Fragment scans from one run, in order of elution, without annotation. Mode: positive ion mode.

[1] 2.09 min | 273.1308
82.9859/3|232.9284/14|250.9356/4|273.1311/100

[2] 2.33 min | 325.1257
63.9929/6|124.8500/6|125.9010/7|131.0525/11|132.0551/7|
133.0495/9|134.1095/6|168.8311/6|194.1122/7|325.1255/100

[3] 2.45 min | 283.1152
60.9631/4|209.1335/8|283.1158/100

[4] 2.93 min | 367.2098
58.0657/6|86.0964/11|88.0110/5|91.0546/8|173.1297/7|
367.2097/100

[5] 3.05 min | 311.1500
84.0814/3|93.0701/3|95.0857/4|113.1075/7|133.1012/4|
139.0502/3|149.0959/4|159.1163/4|229.1592/5|311.1471/100

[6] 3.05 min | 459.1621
72.0810/6|86.0965/10|109.8759/6|111.0888/6|156.0773/9|
173.9559/5|180.1011/12|304.9534/6|384.1179/13|459.1630/100

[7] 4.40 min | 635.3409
88.0565/3|148.0727/6|202.0844/30|204.0626/7|206.0790/17|
307.7050/4|327.1684/8|331.1626/100|332.1657/8|359.3543/4

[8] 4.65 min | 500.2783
82.9298/6|93.0697/8|95.0859/13|107.0860/8|121.1016/8|
179.9049/7|219.0935/6|287.8627/7|473.0425/8|500.2814/100

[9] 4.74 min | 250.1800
79.0545/4|91.0544/4|93.0701/5|105.0702/6|121.1007/3|
147.1166/4|159.0816/3|206.1103/4|209.1334/12|250.1777/100

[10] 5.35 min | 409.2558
81.0701/14|95.0855/6|109.1012/7|121.1011/5|149.0959/7|
159.1181/5|175.1115/5|244.8844/4|369.1680/9|409.2596/100

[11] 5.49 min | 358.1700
81.0699/31|93.0700/28|95.0860/67|107.0859/26|121.1014/24|
135.1170/67|147.1171/28|161.1329/32|175.1488/25|358.1710/100

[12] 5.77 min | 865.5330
61.9797/2|80.9480/100|82.9451/27|437.2620/17|473.2403/35|
474.2491/4|501.5534/3|814.9050/4

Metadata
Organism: Rattus norvegicus
Mass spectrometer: Q Exactive
Preparation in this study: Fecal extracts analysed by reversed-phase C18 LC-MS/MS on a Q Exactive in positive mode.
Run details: material: feces; treatment: control diet; setting: chronic disruption of rhythms
Title: ONR Primary - Rat - fecal
